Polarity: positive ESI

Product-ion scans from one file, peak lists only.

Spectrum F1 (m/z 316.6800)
57.0707 11
60.0456 17
69.0706 10
72.0813 68
84.0451 35
84.0815 100
87.0554 5
89.0604 15
116.0716 9
134.0974 11
136.0769 14
143.1183 3

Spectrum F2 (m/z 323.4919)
69.0706 10
84.0815 100
87.0554 8
91.0550 6
112.0801 6
113.1079 6
120.0816 15
129.1032 34
141.1033 8

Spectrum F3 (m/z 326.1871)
57.0708 6
60.0456 8
69.0706 5
70.0658 50
72.0813 30
74.0608 6
84.0451 17
84.0816 53
84.9604 34
86.0971 100
89.0604 7
91.0549 5
112.0789 4
113.1080 6
120.0816 9
129.1032 17
136.0769 6
141.1031 7

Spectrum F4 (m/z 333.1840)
57.0707 5
60.0456 8
69.0706 7
70.0657 53
72.0813 33
84.0451 72
86.0971 100
89.0604 7
116.0716 4
129.1032 16
133.0863 3
136.0769 7
141.1033 4

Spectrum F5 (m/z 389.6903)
57.0708 6
60.0456 8
69.0706 5
72.0813 30
74.0608 6
84.0816 53
85.0386 5
86.0971 100
89.0604 7
91.0549 5
112.0789 4
113.1080 6
116.0716 4
129.1032 17
133.0865 4
136.0769 6
141.1031 7

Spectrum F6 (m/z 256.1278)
68.9830 6
70.0658 21
72.0819 3
84.0449 3
84.0816 77
84.9603 100
102.1285 4
110.0719 8
129.1028 8
155.9014 13
185.9127 4
229.9073 8

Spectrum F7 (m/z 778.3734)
57.0707 5
60.0456 8
69.0706 5
70.0657 53
72.0813 33
74.0609 7
84.0451 18
84.0815 48
84.9604 34
86.0971 100
87.0554 4
89.0604 7
110.0719 8
116.0716 4
129.1032 16
133.0863 3
136.0769 7
141.1033 4

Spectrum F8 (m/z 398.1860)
57.0707 5
60.0456 8
69.0706 7
70.0657 53
72.0813 33
74.0609 7
84.0451 72
86.0971 100
87.0554 4
89.0604 7
116.0716 4
129.1032 16
133.0863 3
136.0769 7

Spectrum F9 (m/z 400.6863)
57.0708 11
60.0456 15
72.0813 57
84.0451 32
84.0816 100
87.0553 5
91.0549 10
112.0789 8
113.1080 11
129.1032 32
136.0769 12
141.1031 14

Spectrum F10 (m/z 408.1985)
57.0707 11
60.0456 17
69.0706 10
72.0813 68
84.0451 35
84.0815 100
87.0554 5
91.0550 6
112.0801 6
113.1079 6
116.0716 9
120.0816 15
129.1032 34
134.0974 11
136.0769 14
141.1033 8
143.1183 3

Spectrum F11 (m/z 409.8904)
57.0708 6
60.0456 8
69.0706 5
70.0658 50
72.0813 30
74.0608 6
84.0451 17
84.0816 53
84.9604 34
86.0971 100
87.0553 4
89.0604 7
110.0718 8
112.0789 4
116.0716 4
129.1032 17
136.0769 6
141.1031 7

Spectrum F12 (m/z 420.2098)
57.0707 5
60.0456 8
69.0706 5
70.0657 53
72.0813 33
84.0815 48
85.0383 6
86.0971 100
87.0554 4
89.0604 7
116.0716 4
129.1032 16
133.0863 3
136.0769 7
141.1033 4

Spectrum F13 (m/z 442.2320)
57.0708 6
60.0456 8
69.0706 7
70.0658 50
84.0451 70
86.0971 100
87.0553 4
112.0789 4
113.1080 6
116.0716 4
129.1032 17
133.0865 4
136.0769 6
141.1031 7

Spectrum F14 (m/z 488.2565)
57.0707 5
60.0456 8
69.0706 7
70.0657 53
74.0609 7
84.0451 18
84.0815 54
86.0971 100
116.0716 4
129.1032 16
133.0863 3
136.0769 7
141.1033 4

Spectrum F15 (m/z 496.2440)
57.0707 5
60.0456 8
69.0706 5
70.0657 53
72.0813 33
74.0609 7
84.0451 18
84.0815 48
86.0971 100
87.0554 4
89.0604 7
116.0716 4
129.1032 16
133.0863 3
136.0769 7
141.1033 4

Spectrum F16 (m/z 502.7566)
57.0707 5
60.0456 8
69.0706 5
70.0657 53
72.0813 33
74.0609 7
84.0451 17
84.0815 48
84.9604 34
86.0971 100
89.0604 7
116.0716 4
129.1032 16
133.0863 3
136.0769 7

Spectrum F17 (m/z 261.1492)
70.0657 23
72.0819 4
84.0816 100
110.0716 11
130.0876 4

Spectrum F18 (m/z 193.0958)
57.0708 10
60.0455 13
72.0813 53
84.0451 28
84.0815 100
87.0555 5
91.0548 13
112.0787 10
113.1078 15
120.0816 21
129.1032 33
133.0869 7
136.0769 12
141.1032 16

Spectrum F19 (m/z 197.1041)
57.0708 5
60.0455 7
69.0706 5
70.0658 51
72.0813 29
74.0608 5
84.0451 15
84.0815 55
84.9605 34
86.0971 100
89.0606 6
91.0548 7
112.0787 5
113.1078 8
120.0816 12
129.1032 18
136.0769 6
141.1032 9

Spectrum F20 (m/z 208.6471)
57.0708 5
60.0455 7
69.0706 5
70.0658 51
72.0813 29
84.0815 55
85.0385 5
86.0971 100
87.0555 4
91.0548 7
112.0787 5
113.1078 8
116.0717 4
120.0816 12
129.1032 18
133.0869 4
136.0769 6
141.1032 9

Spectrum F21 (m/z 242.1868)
57.0708 10
60.0455 13
69.0706 9
72.0813 53
84.0815 100
85.0385 9
87.0555 5
91.0548 13
112.0787 10
113.1078 15
116.0717 7
129.1032 33
133.0869 7
136.0769 12
141.1032 16

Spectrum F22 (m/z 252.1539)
84.0451 31
84.9605 100
89.0606 17
134.0973 5

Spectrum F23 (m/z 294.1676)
57.0708 5
60.0455 7
69.0706 8
70.0658 51
72.0813 29
84.0451 15
84.0815 55
84.9605 34
86.0971 100
87.0555 4
89.0606 6
112.0787 5
113.1078 8
116.0717 4
129.1032 18
133.0869 4
136.0769 6
141.1032 9

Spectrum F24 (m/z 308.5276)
57.0708 5
60.0455 7
69.0706 5
70.0658 51
72.0813 29
84.0451 15
84.0815 55
86.0971 100
87.0555 4
91.0548 7
112.0787 5
113.1078 8
116.0717 4
120.0816 12
129.1032 18
133.0869 4
136.0769 6
141.1032 9

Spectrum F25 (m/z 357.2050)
57.0708 10
60.0455 13
69.0706 9
72.0813 53
84.0451 28
84.0815 100
87.0555 5
91.0548 13
112.0787 10
113.1078 15
116.0717 7
129.1032 33
133.0869 7
136.0769 12
141.1032 16

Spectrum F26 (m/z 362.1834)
57.0708 10
60.0455 13
72.0813 53
84.0451 28
84.0815 100
87.0555 5
91.0548 13
112.0787 10
113.0734 15
129.1032 33
133.0869 7
141.1032 16

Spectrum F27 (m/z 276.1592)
74.0611 37
83.0597 6
130.0876 100
147.1145 42

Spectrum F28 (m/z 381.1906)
57.0708 10
60.0455 13
72.0813 53
84.0451 28
84.0815 100
87.0555 5
91.0548 13
112.0787 10
113.1078 15
129.1032 33
134.0973 3
136.0769 12
141.1032 16

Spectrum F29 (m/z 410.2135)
57.0708 10
60.0455 13
69.0706 9
72.0813 53
84.0451 28
84.0815 100
87.0555 5
91.0548 13
112.0787 10
113.1078 15
129.1032 33
130.0599 3
133.0869 7
136.0769 12
141.1032 16

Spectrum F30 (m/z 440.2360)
57.0708 5
60.0455 7
69.0706 5
84.0451 15
84.0815 55
86.0971 100
87.0555 4
112.0787 5
113.1078 8
116.0717 4
129.1032 18
133.0869 4
136.0769 6
141.1032 9
